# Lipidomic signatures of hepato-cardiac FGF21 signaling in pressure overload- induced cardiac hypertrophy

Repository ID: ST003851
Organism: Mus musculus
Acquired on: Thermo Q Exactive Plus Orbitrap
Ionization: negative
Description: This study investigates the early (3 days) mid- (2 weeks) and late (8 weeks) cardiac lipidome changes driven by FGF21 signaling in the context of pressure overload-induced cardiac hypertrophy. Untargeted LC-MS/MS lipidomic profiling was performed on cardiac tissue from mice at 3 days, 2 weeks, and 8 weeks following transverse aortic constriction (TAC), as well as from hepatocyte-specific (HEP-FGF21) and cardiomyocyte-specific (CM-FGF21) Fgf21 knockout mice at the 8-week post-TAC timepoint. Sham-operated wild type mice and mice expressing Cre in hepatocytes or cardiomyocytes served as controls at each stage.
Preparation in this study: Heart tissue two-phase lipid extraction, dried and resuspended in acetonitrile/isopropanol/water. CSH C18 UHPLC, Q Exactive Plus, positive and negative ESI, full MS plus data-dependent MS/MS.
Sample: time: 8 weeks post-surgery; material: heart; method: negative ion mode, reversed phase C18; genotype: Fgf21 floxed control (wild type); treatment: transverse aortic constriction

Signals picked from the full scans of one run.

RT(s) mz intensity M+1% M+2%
761 952.5078 1.0e5 - -
761 595.0224 6.5e4 - -
762 215.8453 6.7e4 - -
763 338.8580 2.4e5 - -
764 218.8772 1.2e5 - -
764 160.8850 1.9e5 - -
764 301.8663 7.8e4 - -
766 155.8858 2.7e5 - -
766 224.8797 1.4e5 - -
767 218.8772 1.1e5 - -
767 176.8582 6.2e4 - -
768 230.9877 5.7e4 - -
769 178.8577 1.5e5 - -
771 218.8772 1.3e5 - -
771 221.8782 1.3e5 - -
771 624.5576 1.1e5 - -
773 298.8673 7.5e4 - -
774 200.8504 1.7e5 - -
774 190.8583 1.2e5 - -
774 197.8513 1.0e5 - -
774 176.8580 6.7e4 - -
775 366.8072 7.9e4 - -
776 192.8553 7.7e4 - -
776 218.8772 1.5e5 - -
776 195.8543 8.1e4 - -
776 239.8682 6.0e4 - -
777 207.8777 1.7e5 - -
777 204.8781 1.2e5 - -
777 236.8414 9.4e4 - -
777 177.9074 7.0e4 - -
778 219.8747 1.9e5 - -
778 341.8847 1.4e5 - -
779 152.9101 7.4e4 - -
779 224.8706 6.0e4 - -
780 656.5842 6.6e4 60 -
780 774.5820 6.3e4 - -
780 341.1961 5.8e4 - -
781 171.8842 3.8e5 - -
781 218.8772 1.3e5 - -
781 173.8812 1.2e5 - -
781 712.5659 9.6e4 - -
781 206.8783 8.6e4 - -
781 284.9969 8.2e4 - -
781 356.9993 6.6e4 - -
782 193.9258 9.2e4 - -
782 197.9055 6.4e4 - -
782 659.0355 6.4e4 - -
782 1186.7398 6.2e4 - -
782 697.0498 6.0e4 - -
783 792.6133 1.7e5 49 -
783 178.8577 1.7e5 - -
783 201.8790 1.3e5 - -
783 371.0150 7.4e4 - -
783 319.0024 6.7e4 - -
784 746.6139 1.2e5 - -
784 249.8918 9.8e4 - -
785 818.6290 1.8e5 54 -
785 205.8769 1.4e5 - -
785 395.0152 7.3e4 - -
786 790.5403 1.1e5 - -
786 209.8798 9.1e4 - -
786 820.5874 2.2e5 56 -
786 814.6424 2.1e5 49 -
786 868.6446 1.7e5 47 -
786 830.5922 1.1e5 49 -
786 293.1795 9.9e4 - -
786 300.9919 7.4e4 - -
786 235.9305 7.0e4 - -
786 842.6286 6.7e4 - -
786 179.8560 6.4e4 - -
786 194.9877 6.2e4 - -
787 819.6610 2.4e5 50 -
787 872.6844 1.8e5 55 -
787 833.6120 1.3e5 - -
787 161.9124 1.1e5 - -
787 877.4891 8.3e4 - -
787 774.5451 7.6e4 - -
787 828.4860 7.1e4 - -
787 879.5960 6.1e4 - -
788 667.5638 1.5e5 - -
788 872.6401 1.3e5 - -
788 210.8478 1.3e5 - -
788 202.9929 7.7e4 - -
788 230.9878 6.3e4 - -
788 389.0061 5.8e4 - -
788 557.0254 5.8e4 - -
788 178.8577 2.7e5 - -
788 846.6683 2.4e5 52 -
788 796.5868 1.5e5 - -
788 176.8582 1.4e5 - -
788 774.5815 9.6e4 - -
788 465.0180 9.4e4 - -
788 245.0040 8.9e4 - -
788 417.0175 6.8e4 - -
788 427.0211 6.8e4 - -
788 569.0243 6.7e4 - -
788 264.9907 6.7e4 - -
788 577.0317 5.9e4 - -
789 473.2825 2.4e5 - -
789 279.1714 1.4e5 - -
